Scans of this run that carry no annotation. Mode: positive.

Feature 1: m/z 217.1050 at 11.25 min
115.047 | 13
133.928 | 18
135.926 | 9
154.930 | 5
173.042 | 13
174.946 | 10
175.989 | 9
217.103 | 100

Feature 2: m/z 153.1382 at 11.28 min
119.950 | 10
153.138 | 100

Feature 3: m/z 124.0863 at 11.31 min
115.953 | 7
124.085 | 100

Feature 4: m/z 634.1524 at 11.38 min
184.074 | 13
223.067 | 21
225.059 | 19
226.041 | 14
302.052 | 12
338.172 | 13
352.732 | 10
358.066 | 16
371.101 | 22
372.103 | 15
373.096 | 28
374.100 | 30
375.094 | 14
538.519 | 19
539.519 | 13
616.468 | 29
617.480 | 18
618.477 | 11
619.357 | 10
631.404 | 14
632.505 | 44
634.149 | 100

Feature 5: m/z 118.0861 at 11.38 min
112.948 | 7
118.085 | 100

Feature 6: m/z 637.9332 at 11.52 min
87.043 | 20
145.089 | 16
156.074 | 19
187.067 | 22
200.120 | 15
229.142 | 20
258.167 | 40
261.133 | 15
261.169 | 16
263.242 | 19
265.248 | 15
306.706 | 23
313.274 | 23
371.735 | 19
375.200 | 16
551.996 | 20
617.914 | 21
634.450 | 16
634.514 | 26
635.456 | 31
635.514 | 18
637.934 | 100

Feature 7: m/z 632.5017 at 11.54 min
87.044 | 36
165.130 | 9
168.057 | 9
178.117 | 9
200.118 | 11
233.174 | 13
256.158 | 10
265.105 | 8
308.145 | 10
320.164 | 9
336.308 | 10
338.174 | 12
351.178 | 9
353.196 | 8
367.217 | 9
371.168 | 13
373.088 | 14
475.277 | 9
616.477 | 26
617.473 | 39
624.392 | 14
632.502 | 100

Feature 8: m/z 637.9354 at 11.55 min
87.043 | 100
131.068 | 18
174.005 | 21
177.129 | 23
203.130 | 28
229.156 | 32
253.073 | 27
253.290 | 26
261.172 | 21
279.190 | 19
284.820 | 18
301.282 | 23
367.276 | 22
394.769 | 29
421.766 | 22
477.356 | 21
538.526 | 41
620.609 | 21
634.469 | 39
634.513 | 40
635.467 | 47
637.934 | 66

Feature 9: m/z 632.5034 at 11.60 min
152.104 | 9
162.908 | 13
229.115 | 10
230.006 | 10
233.173 | 10
242.850 | 13
308.264 | 9
309.151 | 10
311.147 | 9
322.134 | 9
324.164 | 21
349.176 | 13
350.184 | 12
366.205 | 10
373.096 | 16
399.235 | 14
539.341 | 9
615.277 | 10
616.477 | 44
617.470 | 27
629.475 | 11
632.503 | 100

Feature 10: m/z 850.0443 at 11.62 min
99.079 | 12
155.010 | 19
179.101 | 12
184.074 | 19
185.993 | 13
207.213 | 14
239.089 | 13
299.925 | 12
354.927 | 12
362.947 | 13
367.325 | 19
385.271 | 13
675.987 | 19
765.344 | 14
767.366 | 14
808.006 | 100
808.988 | 21
846.451 | 13
846.511 | 15
847.267 | 13
847.573 | 22
850.048 | 21

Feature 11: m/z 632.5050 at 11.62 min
101.061 | 9
143.108 | 7
185.068 | 7
202.120 | 8
207.034 | 8
210.087 | 8
264.143 | 7
310.137 | 7
318.063 | 7
324.148 | 9
328.233 | 7
366.159 | 7
366.208 | 11
476.281 | 7
614.456 | 9
616.465 | 44
617.475 | 13
618.480 | 12
619.504 | 7
629.418 | 11
629.518 | 8
632.500 | 100

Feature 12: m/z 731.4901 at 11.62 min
120.968 | 3
124.999 | 8
157.129 | 3
184.073 | 100
185.071 | 6
211.044 | 3
224.106 | 3
313.276 | 13
339.291 | 10
383.150 | 4
392.294 | 3
587.525 | 3
587.562 | 3
589.559 | 3
590.570 | 4
664.418 | 4
674.542 | 3
686.437 | 8
687.442 | 14
727.974 | 7
728.042 | 3
731.482 | 10

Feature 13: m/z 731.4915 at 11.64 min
133.080 | 3
137.002 | 3
175.131 | 3
184.073 | 100
185.076 | 5
189.087 | 3
270.707 | 3
313.276 | 7
339.291 | 12
340.305 | 4
347.023 | 3
363.909 | 3
431.345 | 3
511.339 | 3
555.539 | 3
600.377 | 4
664.415 | 4
686.431 | 17
687.445 | 22
705.476 | 4
728.556 | 6
729.539 | 4

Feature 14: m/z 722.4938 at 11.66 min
184.073 | 6
251.049 | 6
327.075 | 8
363.288 | 4
383.137 | 10
439.200 | 15
440.201 | 6
495.265 | 24
496.271 | 11
551.327 | 18
552.328 | 7
577.511 | 7
578.530 | 5
607.394 | 25
608.402 | 13
640.918 | 4
663.454 | 42
664.453 | 18
685.437 | 100
686.445 | 23
719.579 | 15
720.561 | 13

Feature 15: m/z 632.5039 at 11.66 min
93.072 | 8
117.095 | 6
151.076 | 9
188.088 | 6
202.120 | 12
322.146 | 12
323.148 | 9
324.158 | 6
338.166 | 9
349.178 | 8
350.174 | 16
353.195 | 10
399.282 | 9
415.349 | 6
585.411 | 6
588.454 | 7
612.855 | 5
615.878 | 6
616.470 | 34
617.475 | 18
630.589 | 9
632.500 | 100

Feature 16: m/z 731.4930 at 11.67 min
184.073 | 100
185.076 | 4
240.084 | 3
299.258 | 4
313.273 | 7
314.088 | 3
495.251 | 5
533.008 | 3
551.502 | 4
561.882 | 3
586.534 | 3
607.386 | 3
686.433 | 11
687.446 | 21
688.449 | 12
689.330 | 4
689.460 | 3
692.484 | 3
707.848 | 3
727.926 | 4
728.473 | 3
731.494 | 21

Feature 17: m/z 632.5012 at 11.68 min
127.039 | 6
201.162 | 7
202.101 | 9
202.119 | 18
211.025 | 10
223.060 | 7
285.133 | 8
300.063 | 7
306.162 | 10
307.152 | 9
321.164 | 7
322.168 | 12
336.159 | 10
350.184 | 11
366.202 | 7
415.375 | 9
616.475 | 47
617.466 | 8
617.489 | 10
618.487 | 9
629.530 | 8
632.500 | 100

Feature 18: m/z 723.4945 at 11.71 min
87.046 | 4
184.070 | 6
327.071 | 5
383.139 | 6
384.145 | 3
439.202 | 17
440.202 | 6
495.265 | 20
496.266 | 10
551.330 | 11
552.338 | 6
607.395 | 19
608.400 | 7
609.404 | 5
663.453 | 30
664.451 | 8
665.470 | 4
685.436 | 100
686.437 | 37
687.457 | 5
720.591 | 3
721.545 | 5

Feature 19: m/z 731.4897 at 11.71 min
125.000 | 6
138.059 | 4
146.985 | 3
159.137 | 4
176.142 | 4
184.073 | 100
254.098 | 3
281.142 | 3
290.077 | 3
299.257 | 3
313.271 | 13
339.289 | 11
366.239 | 3
439.207 | 4
686.437 | 27
687.361 | 3
687.443 | 41
688.447 | 8
689.481 | 3
727.532 | 4
728.446 | 3
731.491 | 19

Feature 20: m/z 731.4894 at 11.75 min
156.989 | 3
184.073 | 100
313.272 | 8
336.128 | 5
339.288 | 6
392.284 | 4
439.199 | 7
495.270 | 8
496.308 | 5
537.109 | 3
591.596 | 3
638.434 | 4
663.472 | 6
664.463 | 4
686.333 | 3
686.439 | 31
687.441 | 31
687.672 | 3
688.447 | 6
728.695 | 3
729.494 | 6
731.488 | 23

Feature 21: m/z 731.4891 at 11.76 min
86.095 | 4
125.000 | 7
155.013 | 5
184.073 | 100
185.076 | 14
222.150 | 5
286.238 | 4
313.274 | 16
468.098 | 5
495.260 | 7
496.340 | 4
604.543 | 6
663.456 | 6
685.423 | 13
686.377 | 6
686.436 | 37
687.391 | 9
687.441 | 70
688.449 | 17
689.440 | 9
728.552 | 6
731.495 | 43

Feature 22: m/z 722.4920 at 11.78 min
147.114 | 2
184.071 | 5
327.078 | 9
383.143 | 13
439.200 | 20
440.211 | 7
495.267 | 38
496.272 | 11
551.331 | 25
552.335 | 9
577.518 | 4
578.525 | 8
607.390 | 24
608.395 | 12
609.391 | 2
663.450 | 57
664.454 | 21
665.458 | 3
685.433 | 100
686.445 | 30
719.586 | 8
720.585 | 5

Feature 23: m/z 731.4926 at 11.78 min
108.084 | 6
135.114 | 7
184.044 | 5
184.072 | 100
262.166 | 4
262.248 | 5
293.940 | 4
310.207 | 4
313.276 | 13
314.274 | 9
339.284 | 11
407.295 | 4
551.324 | 6
589.547 | 5
609.380 | 4
654.615 | 5
663.456 | 12
686.435 | 36
687.441 | 84
688.444 | 14
718.532 | 4
731.493 | 37

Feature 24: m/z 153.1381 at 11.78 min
153.047 | 6
153.137 | 100

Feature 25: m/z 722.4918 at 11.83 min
184.074 | 6
251.049 | 3
327.076 | 5
383.140 | 16
384.138 | 3
439.205 | 22
440.205 | 8
495.266 | 29
496.266 | 8
551.327 | 29
552.333 | 5
577.520 | 3
607.392 | 26
608.405 | 10
663.454 | 52
664.455 | 20
665.457 | 8
685.434 | 100
686.439 | 23
719.537 | 3
719.583 | 9
720.574 | 5

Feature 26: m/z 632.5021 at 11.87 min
117.086 | 3
151.078 | 3
151.119 | 4
202.121 | 12
203.131 | 4
263.110 | 3
264.270 | 3
296.125 | 4
333.173 | 3
336.156 | 5
338.179 | 6
349.181 | 3
350.177 | 12
351.185 | 3
366.210 | 8
572.454 | 4
597.245 | 3
615.491 | 3
616.472 | 32
617.475 | 15
629.486 | 4
632.501 | 100

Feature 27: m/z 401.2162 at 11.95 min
118.978 | 14
123.117 | 11
139.987 | 11
208.036 | 16
210.027 | 12
230.065 | 12
231.023 | 10
233.132 | 15
239.238 | 10
284.818 | 11
312.993 | 11
332.053 | 10
352.680 | 100
353.183 | 45
353.676 | 48
354.165 | 17
354.676 | 28
360.183 | 27
361.188 | 15
389.704 | 68
390.204 | 21
399.188 | 12

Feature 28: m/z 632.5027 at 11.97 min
151.071 | 2
188.105 | 2
202.120 | 9
273.194 | 2
295.146 | 2
310.148 | 2
322.156 | 2
323.165 | 3
324.162 | 5
337.288 | 2
338.174 | 6
349.189 | 3
351.182 | 3
354.211 | 3
366.207 | 10
588.445 | 3
614.472 | 2
616.469 | 26
617.477 | 16
618.473 | 4
630.713 | 2
632.504 | 100

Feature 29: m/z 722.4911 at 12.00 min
184.074 | 4
251.047 | 3
327.078 | 6
383.144 | 9
384.145 | 4
439.203 | 19
440.203 | 6
495.265 | 29
496.274 | 6
551.331 | 25
552.332 | 9
577.515 | 2
578.531 | 2
607.391 | 20
608.397 | 11
663.453 | 82
664.455 | 37
665.463 | 6
685.436 | 100
686.438 | 22
719.580 | 5
720.590 | 3

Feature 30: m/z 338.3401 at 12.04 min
83.088 | 8
100.074 | 8
114.094 | 7
126.100 | 9
128.144 | 11
159.097 | 9
162.129 | 9
177.160 | 8
184.153 | 8
185.176 | 11
208.112 | 7
209.077 | 7
212.236 | 7
213.204 | 9
219.136 | 9
223.205 | 9
241.235 | 11
290.174 | 7
303.304 | 9
321.318 | 8
336.167 | 8
338.338 | 100

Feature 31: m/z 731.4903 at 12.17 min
81.073 | 7
87.047 | 7
95.084 | 10
168.056 | 7
172.094 | 7
184.073 | 100
339.284 | 16
439.209 | 8
551.321 | 8
663.446 | 9
686.437 | 30
687.441 | 33
688.441 | 27
705.985 | 10
727.471 | 24
727.918 | 19
727.978 | 100
728.480 | 69
728.560 | 15
728.609 | 9
728.977 | 33
731.494 | 30

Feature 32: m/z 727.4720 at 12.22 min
87.044 | 15
145.087 | 4
184.068 | 3
203.127 | 4
313.197 | 3
339.285 | 3
345.206 | 3
399.242 | 3
420.310 | 3
495.264 | 4
664.455 | 3
665.474 | 3
685.436 | 47
686.439 | 21
687.445 | 6
704.970 | 5
724.544 | 3
724.589 | 3
724.998 | 31
725.498 | 31
725.939 | 4
727.474 | 100

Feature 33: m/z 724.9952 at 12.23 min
87.042 | 56
117.089 | 13
184.072 | 16
255.155 | 9
261.174 | 9
383.138 | 14
417.236 | 9
439.197 | 23
495.265 | 36
551.329 | 17
552.321 | 11
607.393 | 26
608.385 | 9
663.456 | 41
664.453 | 14
685.439 | 100
686.442 | 37
704.980 | 16
721.495 | 10
722.512 | 24
723.021 | 17
724.996 | 100

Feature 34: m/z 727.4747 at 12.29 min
81.024 | 5
87.044 | 25
157.124 | 6
184.069 | 9
200.127 | 5
258.165 | 7
282.287 | 10
306.274 | 11
313.204 | 6
313.271 | 8
399.252 | 5
440.094 | 5
495.279 | 5
685.433 | 71
686.438 | 31
698.218 | 6
706.634 | 6
724.598 | 12
724.994 | 44
725.494 | 54
725.599 | 8
727.475 | 100

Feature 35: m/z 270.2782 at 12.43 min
115.076 | 4
172.084 | 4
188.050 | 6
192.185 | 4
205.798 | 6
207.172 | 4
227.264 | 4
237.181 | 4
268.259 | 10
270.281 | 100

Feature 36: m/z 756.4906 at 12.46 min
81.032 | 3
87.043 | 24
117.090 | 4
124.999 | 3
184.073 | 37
203.128 | 3
233.172 | 3
258.164 | 3
361.281 | 3
445.283 | 3
515.314 | 3
733.488 | 9
733.989 | 3
734.485 | 3
752.537 | 5
753.032 | 3
753.533 | 2
753.560 | 4
754.014 | 39
754.457 | 4
754.518 | 28
756.495 | 100

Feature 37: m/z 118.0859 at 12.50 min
116.971 | 8
116.999 | 10
117.110 | 8
117.959 | 18
118.086 | 100

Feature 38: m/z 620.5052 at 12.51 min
99.082 | 3
174.094 | 3
188.106 | 4
202.123 | 11
217.151 | 9
225.179 | 2
279.100 | 2
310.137 | 3
467.292 | 2
576.443 | 3
604.470 | 55
605.478 | 17
606.464 | 3
606.491 | 3
617.412 | 3
617.485 | 3
617.548 | 3
617.906 | 2
618.443 | 3
618.493 | 3
618.930 | 2
620.504 | 100

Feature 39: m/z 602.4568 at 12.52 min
124.006 | 3
175.108 | 5
181.083 | 4
190.031 | 4
204.103 | 9
264.274 | 4
322.148 | 11
323.151 | 8
334.141 | 3
348.160 | 8
376.192 | 6
404.219 | 5
430.280 | 5
446.268 | 7
516.361 | 5
530.355 | 3
531.342 | 4
561.384 | 4
572.415 | 5
586.442 | 5
600.451 | 7
602.457 | 100

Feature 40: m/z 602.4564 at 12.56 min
126.026 | 3
135.083 | 4
145.087 | 5
173.082 | 3
204.102 | 7
322.153 | 3
323.145 | 5
348.156 | 6
376.185 | 3
390.208 | 4
405.229 | 4
432.254 | 4
439.194 | 3
446.263 | 4
474.298 | 3
516.343 | 6
517.345 | 3
531.366 | 3
545.379 | 3
572.409 | 7
600.452 | 7
602.457 | 100

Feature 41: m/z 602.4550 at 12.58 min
117.091 | 3
151.072 | 3
175.109 | 3
204.102 | 9
252.267 | 3
322.143 | 7
323.154 | 6
334.143 | 5
348.160 | 9
362.178 | 5
376.186 | 4
390.204 | 4
446.267 | 3
502.334 | 6
516.341 | 9
517.346 | 5
530.371 | 5
545.383 | 3
572.409 | 5
573.421 | 3
586.455 | 4
602.456 | 100

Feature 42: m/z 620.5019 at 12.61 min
87.042 | 9
172.006 | 6
175.095 | 7
188.105 | 6
202.121 | 13
216.139 | 6
217.146 | 12
231.048 | 6
321.278 | 8
349.160 | 7
515.300 | 5
576.454 | 7
601.729 | 5
604.475 | 51
605.477 | 26
617.408 | 6
617.450 | 5
617.612 | 6
618.455 | 11
618.535 | 7
618.616 | 8
620.504 | 100

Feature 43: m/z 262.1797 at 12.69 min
80.947 | 5
115.053 | 7
122.057 | 5
123.041 | 12
124.082 | 6
127.052 | 11
135.075 | 6
146.070 | 8
163.076 | 6
164.980 | 4
165.087 | 6
189.084 | 7
205.047 | 7
205.122 | 8
215.107 | 5
216.156 | 8
238.875 | 13
246.899 | 6
252.908 | 5
262.177 | 100

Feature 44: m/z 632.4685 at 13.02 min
149.095 | 18
150.102 | 4
160.080 | 2
165.090 | 6
176.072 | 2
187.080 | 3
189.125 | 4
190.085 | 4
202.119 | 2
233.172 | 2
323.147 | 3
338.178 | 2
429.370 | 4
441.365 | 2
571.500 | 2
604.476 | 21
605.478 | 12
616.466 | 7
617.476 | 4
629.299 | 3
629.562 | 2
632.468 | 100

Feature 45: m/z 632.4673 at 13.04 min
149.096 | 18
150.099 | 3
165.089 | 6
175.115 | 3
176.070 | 4
177.089 | 4
188.073 | 3
189.125 | 5
191.112 | 3
202.123 | 3
233.171 | 3
415.382 | 3
429.373 | 9
503.889 | 3
589.452 | 3
604.478 | 16
605.473 | 8
616.471 | 7
630.318 | 3
630.445 | 3
630.483 | 6
632.468 | 100

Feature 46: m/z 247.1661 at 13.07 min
124.087 | 100
148.086 | 19
158.989 | 9
165.116 | 8
180.954 | 8
206.102 | 18
217.874 | 10
230.896 | 22
235.901 | 7
247.163 | 66

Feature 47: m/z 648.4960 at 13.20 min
174.089 | 9
201.109 | 8
202.093 | 11
202.123 | 23
204.101 | 15
248.127 | 49
249.135 | 11
317.064 | 13
351.185 | 7
396.926 | 8
404.225 | 9
474.303 | 10
502.326 | 11
630.428 | 9
630.491 | 100
630.618 | 9
631.487 | 39
632.475 | 17
645.454 | 8
645.600 | 9
646.521 | 20
648.500 | 82

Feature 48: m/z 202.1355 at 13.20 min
120.057 | 58
123.116 | 14
156.080 | 9
179.986 | 8
180.971 | 8
197.985 | 9
202.133 | 100

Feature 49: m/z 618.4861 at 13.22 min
137.058 | 4
202.125 | 11
218.148 | 3
226.181 | 2
294.116 | 3
296.130 | 3
308.127 | 3
309.143 | 3
310.144 | 6
324.157 | 4
352.198 | 5
490.333 | 3
558.425 | 3
571.500 | 4
572.500 | 3
573.376 | 4
602.455 | 17
603.465 | 10
604.476 | 7
615.576 | 4
616.471 | 8
618.487 | 100

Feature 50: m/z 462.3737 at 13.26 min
89.061 | 4
123.119 | 6
164.083 | 4
170.020 | 3
207.065 | 5
208.110 | 8
209.118 | 6
220.144 | 4
223.041 | 4
223.134 | 19
234.009 | 4
244.064 | 4
249.119 | 7
251.129 | 55
252.128 | 6
253.146 | 7
264.136 | 20
265.156 | 4
266.153 | 47
267.163 | 5
430.354 | 13
462.373 | 100

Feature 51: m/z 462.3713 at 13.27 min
125.135 | 3
183.078 | 3
194.187 | 4
197.978 | 4
205.087 | 3
221.114 | 5
223.134 | 10
236.108 | 5
251.129 | 30
252.137 | 11
259.129 | 3
264.140 | 20
265.138 | 3
266.159 | 12
269.076 | 3
276.143 | 3
362.241 | 5
391.122 | 3
419.188 | 4
431.351 | 4
446.340 | 4
462.374 | 100

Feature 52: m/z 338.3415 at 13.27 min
81.071 | 15
99.042 | 7
111.082 | 10
111.115 | 13
118.960 | 8
125.056 | 8
135.119 | 10
142.122 | 11
149.137 | 9
153.123 | 9
178.097 | 9
195.026 | 10
207.065 | 7
207.204 | 7
209.074 | 7
253.055 | 8
254.141 | 6
280.203 | 6
309.894 | 13
319.250 | 10
322.310 | 16
338.345 | 100

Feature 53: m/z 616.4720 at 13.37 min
149.095 | 5
188.105 | 2
202.122 | 8
204.104 | 8
217.148 | 2
336.157 | 6
337.172 | 3
362.172 | 3
390.204 | 5
418.234 | 3
447.268 | 3
488.312 | 4
516.342 | 2
530.364 | 5
571.505 | 3
587.432 | 2
600.437 | 3
602.456 | 5
604.463 | 3
613.499 | 5
614.510 | 3
616.473 | 100

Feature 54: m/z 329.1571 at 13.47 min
124.045 | 10
137.051 | 12
139.039 | 8
149.061 | 13
165.113 | 34
186.879 | 9
219.881 | 12
221.865 | 11
234.897 | 7
252.983 | 6
253.058 | 12
258.886 | 9
263.883 | 13
265.856 | 7
265.887 | 11
281.895 | 12
283.163 | 11
286.914 | 12
287.899 | 7
310.160 | 7
310.313 | 7
329.157 | 100

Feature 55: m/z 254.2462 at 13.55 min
89.058 | 14
109.101 | 11
115.963 | 11
133.988 | 8
138.901 | 12
172.090 | 9
195.138 | 19
197.982 | 10
207.101 | 12
212.240 | 9
226.278 | 16
236.147 | 8
254.247 | 100

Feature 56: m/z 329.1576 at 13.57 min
80.947 | 10
84.053 | 11
137.051 | 12
177.126 | 10
190.008 | 10
212.883 | 8
212.989 | 11
222.869 | 13
235.874 | 10
244.034 | 10
252.913 | 14
263.888 | 25
264.891 | 11
271.154 | 9
280.915 | 10
281.896 | 23
282.273 | 12
305.921 | 10
314.083 | 11
327.140 | 25
327.179 | 10
329.154 | 100

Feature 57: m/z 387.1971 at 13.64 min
136.120 | 5
137.126 | 6
158.109 | 8
185.097 | 5
230.877 | 6
239.085 | 4
241.070 | 5
249.113 | 5
266.999 | 6
312.061 | 4
330.184 | 6
335.215 | 4
341.192 | 11
385.183 | 17
385.254 | 51
385.294 | 14
387.200 | 100

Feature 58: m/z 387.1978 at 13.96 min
159.076 | 6
163.107 | 3
169.086 | 5
191.903 | 4
197.078 | 5
235.091 | 4
237.110 | 4
255.113 | 6
256.118 | 3
283.159 | 10
285.008 | 4
313.146 | 5
321.213 | 5
339.333 | 3
341.186 | 3
353.254 | 4
367.242 | 4
371.250 | 6
379.986 | 4
385.180 | 10
385.254 | 72
387.199 | 100

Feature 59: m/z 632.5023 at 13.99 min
152.080 | 5
201.111 | 6
202.120 | 22
204.144 | 9
205.122 | 6
207.149 | 6
216.137 | 6
217.144 | 7
268.303 | 20
306.150 | 9
310.143 | 5
348.157 | 6
350.174 | 5
364.179 | 6
615.468 | 7
616.471 | 16
617.481 | 9
629.087 | 7
629.303 | 5
629.409 | 8
630.479 | 20
632.506 | 100

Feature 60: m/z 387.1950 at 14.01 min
98.980 | 7
121.069 | 9
137.060 | 10
146.908 | 7
149.024 | 7
149.052 | 8
168.079 | 5
171.161 | 7
176.982 | 7
185.158 | 7
186.941 | 7
211.092 | 7
215.210 | 5
218.126 | 6
228.099 | 6
259.090 | 5
311.073 | 6
342.211 | 12
385.168 | 9
385.221 | 12
385.256 | 41
387.198 | 100

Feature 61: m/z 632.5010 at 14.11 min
87.043 | 8
172.074 | 5
177.090 | 6
188.105 | 5
191.104 | 5
201.115 | 19
202.123 | 13
216.138 | 38
217.143 | 26
336.159 | 5
354.207 | 6
367.208 | 4
415.323 | 8
415.363 | 24
416.357 | 6
616.469 | 5
617.478 | 8
618.479 | 5
629.355 | 5
629.622 | 5
630.509 | 5
632.505 | 100

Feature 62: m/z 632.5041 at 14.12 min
151.078 | 5
173.084 | 10
174.091 | 5
186.092 | 5
201.114 | 31
202.122 | 19
203.121 | 5
216.139 | 70
217.142 | 43
218.148 | 5
324.158 | 8
338.173 | 5
415.357 | 20
416.365 | 4
417.371 | 5
585.402 | 8
612.173 | 5
616.466 | 12
617.479 | 6
630.484 | 8
630.564 | 5
632.503 | 100

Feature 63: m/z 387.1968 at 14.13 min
90.973 | 5
123.039 | 7
125.098 | 7
146.018 | 8
181.082 | 6
183.073 | 10
185.095 | 8
219.099 | 6
238.965 | 10
255.113 | 8
261.072 | 7
267.135 | 10
275.126 | 6
320.887 | 12
341.207 | 10
342.174 | 10
358.190 | 7
385.197 | 20
385.253 | 40
385.291 | 27
385.346 | 6
387.195 | 100

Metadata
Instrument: maXis
Run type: blank
Title: CalTech murine model autism study
